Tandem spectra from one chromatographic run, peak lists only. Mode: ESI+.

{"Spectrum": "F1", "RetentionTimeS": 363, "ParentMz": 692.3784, "m_z": [121.104, 131.090, 133.086, 159.114, 171.114, 255.209, 395.258, 517.272, 575.324, 577.306, 615.346, 635.327, 636.345, 637.319, 641.923, 644.903, 689.443, 692.379], "I": [42.3, 35.6, 41.3, 36.5, 43.3, 59.2, 36.0, 45.2, 40.4, 76.4, 50.9, 45.2, 39.9, 61.1, 41.8, 85.1, 100.0, 57.7]}

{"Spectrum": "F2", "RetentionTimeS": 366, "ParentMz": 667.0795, "m_z": [89.060, 102.070, 133.085, 144.076, 146.093, 163.080, 177.113, 199.127, 221.136, 247.204, 266.168, 355.225, 407.202, 589.420, 662.067, 664.441, 665.415, 667.077], "I": [58.2, 21.3, 100.0, 43.7, 22.4, 24.0, 59.3, 22.9, 24.3, 36.3, 19.4, 20.5, 31.2, 25.4, 21.0, 19.4, 43.7, 65.9]}

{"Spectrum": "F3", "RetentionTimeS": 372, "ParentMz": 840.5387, "m_z": [89.059, 133.084, 177.111, 227.201, 228.205, 229.209, 639.358, 836.585, 837.503, 837.578, 838.004, 838.506, 839.006, 840.538], "I": [1.6, 1.4, 1.2, 4.5, 4.0, 1.6, 2.0, 2.5, 9.6, 1.7, 6.4, 3.9, 1.8, 100.0]}

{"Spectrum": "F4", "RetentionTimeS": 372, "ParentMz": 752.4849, "m_z": [89.059, 133.085, 177.112, 227.200, 228.204, 551.305, 749.450, 749.952, 750.456, 750.951, 752.485], "I": [1.9, 2.4, 1.4, 2.2, 1.6, 4.1, 10.2, 8.9, 4.1, 1.4, 100.0]}

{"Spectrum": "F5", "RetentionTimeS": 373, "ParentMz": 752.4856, "m_z": [133.086, 227.202, 228.205, 551.306, 749.450, 749.953, 750.456, 752.485], "I": [2.7, 2.1, 2.2, 2.8, 4.6, 4.5, 1.7, 100.0]}

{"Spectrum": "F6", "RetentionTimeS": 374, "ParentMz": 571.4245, "m_z": [89.060, 133.086, 227.201, 228.204, 553.396, 554.396, 571.424], "I": [4.4, 4.3, 100.0, 16.8, 12.7, 3.8, 8.8]}

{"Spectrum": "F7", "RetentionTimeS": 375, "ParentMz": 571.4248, "m_z": [89.059, 133.086, 177.112, 227.201, 228.204, 553.395, 554.398, 571.424], "I": [3.6, 5.1, 3.4, 100.0, 15.5, 20.7, 6.2, 13.2]}

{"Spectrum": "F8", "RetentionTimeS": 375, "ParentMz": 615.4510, "m_z": [89.060, 133.086, 177.112, 227.201, 228.204, 597.422, 598.425, 615.453], "I": [4.5, 5.5, 2.8, 100.0, 15.0, 9.8, 4.0, 12.2]}

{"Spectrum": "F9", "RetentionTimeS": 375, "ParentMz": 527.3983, "m_z": [89.059, 133.086, 177.113, 227.201, 228.205, 509.369, 510.372, 527.398], "I": [2.7, 4.5, 2.2, 100.0, 16.9, 11.8, 4.2, 4.4]}

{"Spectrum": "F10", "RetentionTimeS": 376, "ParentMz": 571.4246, "m_z": [89.060, 133.086, 227.201, 228.204, 553.396, 554.399, 571.425], "I": [4.3, 3.9, 100.0, 15.3, 13.3, 4.5, 8.9]}

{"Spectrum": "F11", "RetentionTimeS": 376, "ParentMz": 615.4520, "m_z": [89.060, 133.086, 227.201, 228.205, 597.423, 598.423, 615.451], "I": [4.6, 4.7, 100.0, 15.8, 10.7, 3.1, 12.5]}

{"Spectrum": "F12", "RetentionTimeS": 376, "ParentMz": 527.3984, "m_z": [89.060, 133.086, 227.201, 228.204, 509.369, 510.371, 527.399], "I": [3.2, 2.6, 100.0, 15.7, 12.5, 4.7, 4.3]}

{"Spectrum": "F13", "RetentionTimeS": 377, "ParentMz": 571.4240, "m_z": [89.060, 133.086, 227.201, 228.204, 553.395, 554.396, 571.425], "I": [4.5, 4.4, 100.0, 14.9, 15.4, 4.2, 8.3]}

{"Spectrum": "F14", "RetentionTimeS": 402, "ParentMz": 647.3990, "m_z": [80.057, 133.083, 133.101, 149.133, 177.111, 217.188, 228.207, 276.161, 325.280, 388.748, 449.222, 633.461, 643.887, 644.406, 644.449, 645.397, 645.431, 647.397], "I": [2.8, 3.9, 2.6, 2.4, 2.5, 2.3, 4.1, 2.9, 2.6, 2.5, 2.5, 2.4, 2.5, 4.1, 4.6, 5.1, 5.7, 100.0]}

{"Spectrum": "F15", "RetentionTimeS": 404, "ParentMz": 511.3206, "m_z": [89.059, 121.066, 133.085, 166.089, 177.111, 187.150, 188.100, 211.206, 227.201, 228.207, 255.231, 256.232, 331.262, 395.219, 508.297, 508.842, 509.314, 511.318], "I": [16.1, 3.3, 9.9, 4.0, 7.6, 3.0, 5.5, 5.5, 43.8, 8.9, 74.5, 16.1, 3.3, 4.0, 3.5, 4.7, 5.7, 100.0]}

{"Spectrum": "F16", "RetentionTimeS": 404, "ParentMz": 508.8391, "m_z": [89.059, 99.115, 133.087, 177.112, 210.117, 211.206, 227.200, 228.202, 255.231, 256.236, 315.221, 331.264, 337.236, 387.249, 447.278, 500.331, 506.315, 507.290], "I": [5.4, 8.0, 15.4, 6.5, 5.0, 6.2, 61.5, 17.9, 100.0, 15.7, 5.8, 5.1, 5.9, 7.0, 5.3, 7.9, 6.8, 29.7]}

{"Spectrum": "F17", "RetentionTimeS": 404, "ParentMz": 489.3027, "m_z": [89.058, 133.079, 151.149, 177.114, 211.204, 221.139, 227.200, 233.222, 251.209, 255.232, 256.235, 325.280, 353.267, 413.287, 433.283, 486.831, 487.362, 489.305], "I": [8.4, 7.2, 7.8, 9.5, 5.9, 6.1, 6.4, 8.8, 6.6, 69.9, 16.2, 8.4, 13.1, 10.8, 6.6, 5.6, 100.0, 77.4]}

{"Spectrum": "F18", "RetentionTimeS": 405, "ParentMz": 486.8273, "m_z": [85.099, 89.059, 93.070, 109.104, 123.118, 133.084, 137.131, 144.077, 177.114, 210.118, 211.209, 221.133, 255.232, 256.233, 299.279, 309.189, 478.311, 485.273], "I": [5.6, 9.7, 3.9, 4.4, 3.9, 14.0, 4.3, 4.3, 4.7, 4.2, 5.1, 4.4, 100.0, 19.5, 3.9, 4.0, 7.6, 23.4]}

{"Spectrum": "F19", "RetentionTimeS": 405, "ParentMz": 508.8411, "m_z": [89.060, 133.085, 155.096, 166.089, 188.107, 227.201, 228.204, 254.145, 255.233, 256.235, 377.219, 387.246, 447.271, 448.274, 500.326, 500.826, 507.296, 508.834], "I": [5.5, 8.2, 3.9, 5.0, 4.2, 100.0, 12.3, 3.8, 63.9, 15.4, 4.3, 6.0, 6.4, 4.2, 7.6, 4.2, 12.1, 6.4]}

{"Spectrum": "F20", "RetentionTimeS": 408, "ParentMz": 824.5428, "m_z": [255.232, 256.235, 257.238, 595.328, 820.585, 821.604, 824.543], "I": [2.3, 2.3, 1.5, 3.4, 1.9, 1.8, 100.0]}

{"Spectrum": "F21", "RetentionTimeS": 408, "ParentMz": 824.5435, "m_z": [255.233, 256.233, 257.238, 595.333, 820.583, 824.544], "I": [2.6, 1.8, 1.4, 3.0, 1.9, 100.0]}

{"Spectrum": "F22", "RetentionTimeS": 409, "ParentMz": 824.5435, "m_z": [255.231, 256.235, 595.331, 820.595, 824.544], "I": [2.9, 2.7, 2.5, 2.7, 100.0]}

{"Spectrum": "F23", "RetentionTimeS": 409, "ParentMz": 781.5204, "m_z": [779.514, 781.522], "I": [100.0, 10.3]}

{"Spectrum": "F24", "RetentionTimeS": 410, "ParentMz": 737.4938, "m_z": [735.488, 737.494], "I": [100.0, 10.1]}

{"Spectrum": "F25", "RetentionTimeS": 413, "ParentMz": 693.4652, "m_z": [691.461, 693.467], "I": [100.0, 10.1]}

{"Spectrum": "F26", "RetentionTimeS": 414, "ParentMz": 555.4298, "m_z": [89.059, 133.086, 255.232, 256.236, 537.401, 538.404, 555.425], "I": [2.5, 2.7, 100.0, 19.9, 13.7, 3.1, 6.1]}

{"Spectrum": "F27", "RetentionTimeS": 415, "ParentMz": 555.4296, "m_z": [89.060, 133.086, 255.232, 256.235, 537.399, 538.405, 555.430], "I": [2.6, 2.8, 100.0, 18.2, 13.1, 3.5, 5.2]}

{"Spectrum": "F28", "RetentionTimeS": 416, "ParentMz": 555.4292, "m_z": [89.059, 133.086, 255.232, 256.235, 537.400, 538.406, 555.431], "I": [2.5, 3.8, 100.0, 18.3, 14.3, 4.6, 5.5]}

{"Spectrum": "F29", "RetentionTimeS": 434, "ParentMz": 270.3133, "m_z": [185.117, 201.128, 216.118, 227.253, 228.230, 233.228, 252.267, 270.315], "I": [6.0, 6.2, 6.2, 8.5, 6.5, 6.2, 6.8, 100.0]}

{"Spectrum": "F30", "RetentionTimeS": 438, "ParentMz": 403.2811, "m_z": [135.080, 178.113, 255.233, 285.197, 296.298, 302.243, 305.244, 328.971, 365.136, 399.805, 401.271, 401.343, 403.283], "I": [6.9, 11.1, 8.1, 10.5, 22.2, 7.2, 5.1, 5.4, 5.7, 10.5, 15.6, 7.5, 100.0]}

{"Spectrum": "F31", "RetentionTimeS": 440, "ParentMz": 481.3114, "m_z": [87.047, 89.059, 95.088, 133.084, 134.096, 155.097, 177.112, 188.100, 203.181, 239.216, 239.236, 265.161, 283.203, 283.264, 284.266, 351.708, 479.337, 481.307], "I": [2.2, 16.8, 4.3, 14.5, 3.8, 2.7, 11.7, 2.5, 2.9, 3.1, 4.4, 5.1, 2.4, 95.2, 24.8, 2.9, 18.7, 100.0]}

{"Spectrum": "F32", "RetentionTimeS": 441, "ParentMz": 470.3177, "m_z": [89.059, 98.987, 107.083, 119.969, 144.072, 177.116, 184.101, 221.229, 232.133, 239.149, 241.199, 283.263, 284.270, 285.261, 377.230, 378.269, 468.380, 470.315], "I": [10.9, 7.9, 10.7, 5.5, 4.5, 11.7, 4.5, 8.1, 5.2, 5.2, 4.9, 100.0, 28.5, 4.4, 6.5, 5.5, 7.6, 12.2]}

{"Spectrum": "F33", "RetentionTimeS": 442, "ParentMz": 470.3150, "m_z": [79.052, 87.043, 89.059, 109.103, 144.078, 145.081, 188.103, 221.150, 254.137, 283.174, 283.262, 284.268, 307.224, 357.282, 397.260, 421.238, 422.367, 470.317], "I": [2.9, 3.3, 3.5, 3.0, 8.8, 3.1, 6.6, 3.5, 3.5, 3.5, 100.0, 16.7, 4.0, 3.1, 3.0, 4.2, 4.3, 13.3]}

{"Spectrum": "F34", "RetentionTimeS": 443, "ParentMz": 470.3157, "m_z": [79.056, 95.083, 107.086, 111.118, 122.111, 135.111, 144.081, 159.121, 184.101, 188.095, 239.229, 283.265, 284.267, 289.289, 403.286, 404.305, 467.811, 470.312], "I": [5.7, 12.5, 4.5, 5.1, 5.8, 4.8, 4.7, 5.0, 4.5, 6.4, 5.8, 100.0, 16.3, 6.0, 7.0, 6.1, 6.1, 11.8]}

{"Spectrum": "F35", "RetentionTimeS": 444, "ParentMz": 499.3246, "m_z": [89.059, 138.145, 194.097, 213.151, 221.133, 261.256, 283.259, 324.391, 333.120, 333.199, 379.302, 381.299, 478.345, 479.397, 496.303, 496.408, 497.330, 499.326], "I": [3.4, 4.3, 3.6, 3.7, 3.0, 4.4, 17.1, 3.0, 2.9, 2.8, 2.7, 5.6, 2.7, 3.0, 3.3, 3.2, 4.1, 100.0]}

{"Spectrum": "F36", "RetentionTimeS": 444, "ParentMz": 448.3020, "m_z": [80.970, 87.042, 89.058, 95.083, 97.101, 98.982, 126.055, 138.136, 171.140, 183.169, 239.234, 240.243, 283.265, 284.272, 360.233, 384.932, 419.232, 422.362], "I": [9.3, 10.3, 11.0, 11.0, 12.0, 19.6, 9.6, 9.3, 29.2, 14.4, 9.3, 13.1, 100.0, 19.6, 11.0, 10.0, 9.6, 11.3]}

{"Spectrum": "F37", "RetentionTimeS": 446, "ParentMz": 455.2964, "m_z": [87.044, 98.979, 133.086, 139.113, 148.185, 238.159, 239.146, 239.233, 283.268, 415.312, 438.539, 453.519, 455.301], "I": [14.2, 11.9, 11.0, 11.3, 5.5, 8.7, 7.7, 5.2, 11.6, 14.8, 6.5, 7.1, 100.0]}

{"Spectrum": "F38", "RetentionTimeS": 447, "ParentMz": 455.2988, "m_z": [89.060, 98.983, 102.068, 126.958, 137.132, 171.141, 199.147, 201.165, 201.961, 229.221, 283.261, 284.259, 307.306, 366.145, 410.290, 420.136, 453.331, 455.297], "I": [7.7, 14.2, 9.2, 6.2, 6.0, 9.9, 6.2, 5.7, 6.2, 10.2, 13.9, 5.7, 7.5, 6.5, 6.0, 8.5, 9.0, 100.0]}

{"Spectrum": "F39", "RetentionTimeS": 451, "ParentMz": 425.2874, "m_z": [137.109, 143.082, 189.109, 190.939, 191.144, 205.150, 219.138, 219.174, 258.314, 350.319, 425.291], "I": [5.2, 3.9, 6.0, 4.9, 4.6, 4.6, 5.1, 4.3, 8.8, 2.5, 100.0]}

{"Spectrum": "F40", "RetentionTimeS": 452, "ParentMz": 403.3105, "m_z": [93.069, 120.085, 137.060, 138.065, 166.085, 177.088, 221.227, 255.239, 279.161, 283.263, 284.272, 384.323, 401.320, 401.372], "I": [2.4, 3.7, 10.5, 2.8, 2.4, 2.1, 2.2, 2.3, 2.3, 100.0, 12.8, 3.5, 3.5, 3.7]}

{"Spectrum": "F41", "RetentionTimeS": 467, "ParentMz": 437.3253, "m_z": [80.970, 81.069, 98.985, 99.082, 116.992, 179.176, 191.180, 285.081, 297.287, 321.146, 322.166, 418.334, 419.320, 433.857, 435.232, 437.320], "I": [4.2, 3.8, 80.9, 5.0, 5.7, 4.2, 4.6, 3.2, 5.3, 3.2, 5.7, 4.4, 5.3, 4.8, 4.4, 100.0]}

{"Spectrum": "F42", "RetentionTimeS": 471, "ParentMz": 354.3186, "m_z": [93.041, 99.065, 113.078, 114.078, 117.074, 119.087, 131.094, 212.214, 215.181, 255.227, 313.316, 314.288, 319.830, 331.304, 332.307, 349.313, 352.336, 354.319], "I": [12.2, 20.7, 10.5, 9.1, 16.6, 10.8, 9.1, 9.4, 10.5, 9.1, 10.2, 10.2, 9.4, 100.0, 27.3, 15.2, 9.4, 71.5]}

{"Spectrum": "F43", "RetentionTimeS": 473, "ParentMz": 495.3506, "m_z": [87.043, 89.060, 102.072, 133.088, 155.100, 171.140, 172.139, 177.111, 178.113, 199.127, 221.143, 227.200, 243.155, 298.283, 311.295, 312.297, 313.307, 435.356], "I": [2.5, 16.7, 2.3, 16.6, 2.8, 10.8, 3.1, 14.0, 2.4, 4.0, 5.3, 4.3, 2.3, 2.7, 100.0, 18.9, 4.9, 2.3]}

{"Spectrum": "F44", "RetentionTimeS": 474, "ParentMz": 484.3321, "m_z": [89.060, 95.083, 113.999, 124.079, 127.080, 137.133, 175.096, 210.088, 210.119, 228.204, 267.263, 311.234, 311.295, 312.297, 356.319, 367.323, 429.307, 459.691], "I": [9.0, 5.9, 4.7, 4.7, 4.7, 4.4, 4.6, 5.2, 5.2, 7.1, 7.5, 5.6, 100.0, 8.7, 4.4, 6.3, 4.9, 5.5]}

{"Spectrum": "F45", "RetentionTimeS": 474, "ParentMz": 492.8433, "m_z": [80.054, 83.086, 85.101, 89.060, 95.086, 96.093, 124.084, 133.088, 177.111, 199.170, 265.163, 297.278, 311.294, 312.301, 437.226, 484.835, 490.353, 491.340], "I": [4.5, 3.2, 2.9, 21.8, 3.3, 2.9, 4.0, 13.8, 6.0, 3.9, 3.9, 3.3, 100.0, 21.1, 2.9, 2.9, 4.0, 3.9]}

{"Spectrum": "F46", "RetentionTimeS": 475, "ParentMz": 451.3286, "m_z": [89.061, 95.080, 97.103, 98.981, 102.066, 133.084, 141.120, 141.161, 165.162, 167.127, 177.115, 183.176, 221.143, 267.269, 311.298, 312.297, 314.762, 433.391], "I": [23.4, 7.4, 12.4, 18.4, 7.6, 30.5, 10.5, 7.6, 12.6, 8.6, 21.0, 20.3, 15.0, 8.6, 100.0, 21.0, 8.6, 8.4]}

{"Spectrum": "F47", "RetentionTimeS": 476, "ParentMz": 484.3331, "m_z": [81.071, 83.087, 85.100, 89.059, 95.087, 133.086, 144.080, 166.088, 177.109, 205.140, 210.117, 267.265, 309.189, 311.294, 312.297, 313.300, 471.281, 481.363], "I": [5.6, 2.9, 8.5, 8.1, 6.9, 10.1, 3.2, 6.3, 5.1, 2.9, 6.7, 8.9, 3.0, 100.0, 14.1, 8.1, 4.1, 5.5]}

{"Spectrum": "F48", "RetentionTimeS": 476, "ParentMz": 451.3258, "m_z": [89.058, 90.062, 109.099, 133.084, 169.195, 177.112, 196.977, 201.166, 227.201, 240.266, 243.150, 304.089, 311.296, 312.294, 314.390, 319.298, 353.214, 419.005], "I": [24.5, 3.8, 4.2, 23.8, 3.8, 20.0, 4.5, 3.7, 5.4, 5.1, 4.3, 3.7, 100.0, 26.6, 4.6, 3.7, 4.8, 3.7]}

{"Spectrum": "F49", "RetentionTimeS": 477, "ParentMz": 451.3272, "m_z": [89.058, 95.086, 98.981, 109.100, 133.087, 134.093, 151.069, 177.114, 184.188, 223.142, 227.200, 247.105, 307.195, 311.293, 312.298, 313.284, 325.757, 448.806], "I": [17.7, 7.0, 5.1, 5.3, 29.5, 7.0, 5.3, 5.3, 6.2, 6.2, 9.2, 5.6, 5.8, 100.0, 28.6, 7.0, 7.0, 6.4]}

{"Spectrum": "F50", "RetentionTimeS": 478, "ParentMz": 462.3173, "m_z": [85.103, 89.058, 95.085, 99.115, 117.093, 133.085, 151.152, 194.097, 207.139, 267.267, 283.266, 284.267, 311.293, 312.302, 375.205, 399.326, 405.299, 428.382], "I": [13.2, 7.2, 7.8, 11.7, 14.1, 7.5, 8.7, 9.6, 9.0, 8.4, 56.6, 29.6, 100.0, 11.1, 11.4, 7.5, 8.1, 9.9]}

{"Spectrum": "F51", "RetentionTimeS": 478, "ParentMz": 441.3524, "m_z": [85.103, 87.045, 97.061, 111.113, 125.134, 129.070, 166.093, 171.141, 263.097, 311.295, 312.296, 333.261, 367.154, 431.209, 438.524, 439.356, 439.508, 441.353], "I": [8.0, 15.3, 8.0, 21.7, 8.3, 8.9, 10.2, 13.4, 8.3, 15.9, 12.4, 13.1, 9.6, 9.9, 9.9, 9.9, 9.6, 100.0]}

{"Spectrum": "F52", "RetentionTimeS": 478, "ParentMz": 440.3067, "m_z": [85.103, 89.063, 95.087, 96.867, 101.062, 103.038, 133.083, 164.118, 175.153, 183.178, 199.176, 203.197, 267.264, 279.141, 311.294, 356.869, 425.211, 438.498], "I": [33.9, 40.0, 12.6, 11.3, 12.2, 11.7, 11.7, 13.0, 16.5, 10.4, 10.4, 16.5, 12.6, 14.3, 100.0, 13.9, 11.3, 47.4]}

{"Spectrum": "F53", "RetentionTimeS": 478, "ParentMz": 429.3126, "m_z": [83.084, 89.061, 90.062, 123.115, 124.085, 131.068, 133.084, 137.128, 165.090, 165.163, 175.099, 177.110, 221.133, 227.201, 255.209, 311.296, 312.303, 427.303], "I": [8.4, 24.3, 7.8, 7.5, 15.3, 15.3, 39.6, 11.5, 8.7, 9.3, 10.0, 17.4, 7.8, 12.5, 8.4, 100.0, 25.9, 10.0]}

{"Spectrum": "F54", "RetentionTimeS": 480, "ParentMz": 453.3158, "m_z": [133.082, 155.007, 162.952, 204.946, 311.295, 312.303, 313.284, 354.333, 406.781, 415.148, 450.362, 451.298, 453.317], "I": [10.6, 3.2, 4.7, 3.1, 19.8, 8.3, 2.9, 3.6, 2.9, 5.2, 3.4, 13.7, 100.0]}

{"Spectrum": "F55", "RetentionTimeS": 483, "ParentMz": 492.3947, "m_z": [83.085, 133.100, 163.147, 191.083, 227.193, 239.149, 252.282, 255.232, 261.244, 283.263, 284.266, 288.204, 311.258, 311.295, 312.298, 417.035, 457.360], "I": [7.3, 10.0, 4.9, 5.1, 6.0, 4.6, 7.0, 6.2, 6.5, 19.2, 5.7, 5.1, 5.4, 100.0, 7.3, 4.6, 6.5]}

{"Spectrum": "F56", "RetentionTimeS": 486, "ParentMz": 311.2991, "m_z": [85.102, 88.073, 111.113, 131.084, 135.119, 151.142, 155.034, 219.077, 219.866, 224.746, 249.057, 266.035, 270.278, 295.242, 311.295], "I": [1.0, 3.2, 1.0, 0.7, 1.3, 1.4, 0.7, 1.6, 1.3, 1.1, 1.0, 1.1, 1.3, 1.3, 100.0]}

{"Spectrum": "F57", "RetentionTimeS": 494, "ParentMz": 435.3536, "m_z": [97.100, 98.984, 116.994, 117.070, 133.062, 137.130, 151.150, 198.005, 199.011, 210.996, 213.009, 248.988, 311.295, 312.297, 347.252, 394.835, 419.278, 433.297], "I": [4.8, 100.0, 6.2, 7.5, 4.7, 4.5, 4.3, 11.2, 4.1, 5.4, 6.2, 6.0, 63.4, 7.8, 6.5, 5.4, 4.3, 23.9]}

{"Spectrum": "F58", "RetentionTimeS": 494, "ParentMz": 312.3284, "m_z": [85.099, 135.118, 214.869, 269.297, 280.073, 310.135, 310.285, 312.326], "I": [9.8, 3.7, 3.7, 4.3, 4.3, 2.6, 4.0, 100.0]}

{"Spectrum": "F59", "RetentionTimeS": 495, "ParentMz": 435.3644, "m_z": [98.984, 133.090, 149.131, 180.980, 194.997, 197.009, 198.008, 213.011, 227.204, 228.997, 247.014, 267.161, 295.257, 311.294, 312.303, 349.185, 417.367, 433.294], "I": [100.0, 3.8, 3.9, 8.5, 6.1, 3.6, 4.1, 5.9, 4.3, 3.5, 3.5, 4.1, 3.5, 34.9, 6.8, 4.1, 6.5, 4.1]}

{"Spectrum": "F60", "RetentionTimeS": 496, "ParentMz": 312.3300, "m_z": [97.100, 194.082, 253.143, 270.292, 271.275, 276.141, 293.218, 295.289, 308.899, 312.326], "I": [4.2, 3.5, 3.9, 4.7, 4.6, 5.6, 6.1, 7.2, 3.7, 100.0]}

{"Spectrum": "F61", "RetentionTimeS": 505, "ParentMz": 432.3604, "m_z": [90.975, 98.984, 109.100, 128.117, 139.077, 161.137, 164.091, 175.072, 177.058, 177.090, 179.106, 182.979, 191.107, 210.180, 249.086, 281.101, 415.354, 432.357], "I": [9.3, 100.0, 6.0, 7.1, 5.6, 5.5, 8.6, 5.6, 5.3, 9.4, 5.5, 5.1, 40.1, 7.0, 8.1, 4.8, 6.6, 23.7]}

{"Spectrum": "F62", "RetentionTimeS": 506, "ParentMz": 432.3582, "m_z": [97.098, 98.984, 122.072, 151.074, 163.112, 164.085, 173.097, 180.980, 191.109, 196.003, 203.108, 267.089, 267.173, 281.116, 349.900, 414.345, 430.277, 432.361], "I": [7.3, 100.0, 8.2, 17.4, 13.5, 10.3, 13.7, 8.7, 31.1, 7.6, 8.0, 7.3, 13.5, 7.3, 8.5, 8.7, 7.6, 43.2]}

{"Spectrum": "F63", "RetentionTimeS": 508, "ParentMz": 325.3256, "m_z": [84.088, 95.087, 158.969, 214.217, 241.870, 281.140, 283.259, 283.302, 283.333, 283.741, 284.294, 285.304, 307.168, 310.309, 323.326], "I": [3.9, 2.5, 3.9, 3.5, 6.7, 2.7, 2.3, 2.1, 4.9, 3.2, 100.0, 11.6, 3.1, 4.5, 2.2]}

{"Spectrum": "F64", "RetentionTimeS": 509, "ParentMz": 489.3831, "m_z": [89.047, 91.071, 109.103, 133.084, 147.115, 237.012, 239.148, 249.872, 311.296, 312.295, 313.306, 340.354, 377.181, 411.353, 419.267, 487.322, 487.360], "I": [17.7, 10.6, 11.6, 10.6, 10.6, 7.8, 6.8, 13.6, 100.0, 25.9, 10.9, 8.2, 7.8, 8.2, 5.5, 6.5, 23.2]}

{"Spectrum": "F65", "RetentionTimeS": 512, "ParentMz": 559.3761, "m_z": [87.043, 108.087, 115.108, 117.090, 133.085, 171.155, 173.157, 174.155, 175.130, 206.137, 233.169, 291.211, 298.214, 539.286, 541.425, 556.398, 557.440, 559.384], "I": [11.6, 4.3, 5.1, 17.0, 4.1, 4.4, 9.2, 6.8, 8.5, 3.8, 4.6, 3.7, 4.3, 3.7, 3.7, 11.1, 100.0, 18.2]}

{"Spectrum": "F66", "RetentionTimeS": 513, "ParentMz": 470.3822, "m_z": [163.907, 189.160, 216.999, 251.140, 285.168, 311.297, 407.154, 409.247, 425.322, 431.760, 434.315, 464.118, 465.744, 467.504, 467.832, 468.347, 468.481, 470.386], "I": [8.8, 4.3, 4.3, 3.7, 4.1, 4.9, 4.3, 3.5, 3.7, 5.7, 4.9, 6.2, 5.1, 10.5, 6.0, 11.3, 5.7, 100.0]}

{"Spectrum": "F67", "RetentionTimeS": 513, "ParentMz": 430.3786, "m_z": [89.057, 125.064, 137.141, 151.150, 155.144, 164.984, 165.090, 180.980, 181.081, 203.146, 210.994, 213.010, 267.193, 299.130, 299.789, 303.896, 387.356, 430.372], "I": [46.1, 84.6, 55.8, 51.9, 51.9, 53.9, 57.7, 50.0, 53.9, 100.0, 44.2, 44.2, 50.0, 46.1, 53.9, 57.7, 65.4, 78.9]}

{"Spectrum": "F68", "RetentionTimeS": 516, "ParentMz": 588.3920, "m_z": [95.089, 117.032, 117.094, 179.069, 185.117, 214.137, 227.200, 228.204, 284.260, 291.220, 311.278, 333.184, 380.245, 467.382, 525.413, 585.431, 586.437, 588.390], "I": [5.4, 6.3, 10.7, 8.6, 5.4, 7.7, 100.0, 5.0, 5.6, 5.2, 6.3, 6.3, 7.7, 6.3, 8.0, 15.5, 16.9, 64.4]}

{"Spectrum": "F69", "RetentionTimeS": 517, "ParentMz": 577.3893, "m_z": [115.077, 224.284, 227.201, 229.143, 246.851, 247.243, 250.966, 252.274, 255.236, 283.258, 324.271, 324.331, 334.223, 339.326, 539.448, 557.476, 574.381, 575.377], "I": [9.7, 10.3, 100.0, 11.2, 9.5, 10.0, 8.9, 11.2, 9.2, 13.5, 10.3, 8.9, 8.9, 14.0, 9.2, 10.6, 8.6, 27.2]}

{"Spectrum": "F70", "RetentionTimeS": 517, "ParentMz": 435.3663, "m_z": [98.984, 116.994, 164.982, 166.985, 175.148, 179.001, 196.981, 197.011, 199.986, 213.009, 243.128, 267.084, 267.173, 335.314, 433.300, 433.361], "I": [100.0, 2.7, 4.4, 2.5, 2.7, 8.9, 2.8, 6.1, 2.4, 4.4, 2.6, 3.2, 4.5, 3.4, 12.4, 3.8]}

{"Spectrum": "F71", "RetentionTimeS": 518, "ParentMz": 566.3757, "m_z": [97.102, 177.099, 202.164, 218.868, 221.130, 227.201, 228.205, 281.292, 282.278, 309.278, 310.310, 327.337, 345.727, 443.372, 517.438, 563.364, 563.481, 566.373], "I": [6.4, 9.0, 7.5, 6.4, 6.6, 100.0, 30.5, 7.3, 25.9, 13.2, 39.3, 8.1, 6.4, 8.3, 8.3, 6.8, 7.7, 45.7]}

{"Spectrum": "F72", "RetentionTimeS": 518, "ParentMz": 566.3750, "m_z": [107.967, 175.133, 199.133, 227.132, 227.201, 282.282, 298.270, 309.206, 310.309, 311.323, 379.202, 449.234, 518.316, 531.685, 563.347, 563.383, 564.395, 566.369], "I": [6.7, 6.7, 10.6, 8.9, 100.0, 23.7, 10.6, 9.6, 12.7, 6.5, 7.0, 6.7, 6.7, 8.2, 8.6, 15.6, 13.7, 75.0]}

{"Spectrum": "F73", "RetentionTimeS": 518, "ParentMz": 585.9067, "m_z": [89.060, 115.110, 127.980, 135.118, 149.129, 205.197, 227.203, 283.268, 309.286, 311.292, 323.840, 334.238, 345.356, 371.245, 408.363, 465.386, 584.014, 585.914], "I": [23.9, 28.9, 16.9, 15.4, 15.9, 15.9, 100.0, 39.8, 14.4, 25.9, 13.9, 15.9, 27.4, 25.9, 15.4, 21.4, 14.4, 39.3]}

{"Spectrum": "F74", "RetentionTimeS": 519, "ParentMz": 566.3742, "m_z": [87.047, 101.083, 121.100, 159.139, 187.112, 199.174, 221.155, 227.202, 228.201, 255.230, 282.279, 300.285, 310.307, 327.353, 563.431, 563.899, 564.393, 566.374], "I": [4.2, 4.2, 3.6, 3.6, 4.2, 12.5, 3.4, 60.4, 8.7, 11.6, 23.8, 6.0, 9.1, 6.0, 3.9, 6.6, 7.0, 100.0]}

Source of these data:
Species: Homo sapiens
Instrument: maXis
Study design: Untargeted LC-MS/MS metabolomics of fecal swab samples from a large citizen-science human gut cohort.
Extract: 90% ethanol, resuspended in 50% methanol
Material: feces
Clinical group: unhealthy (not otherwise specified)
Data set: AmericanGut3K dataset
Tags: Fecal
MassIVE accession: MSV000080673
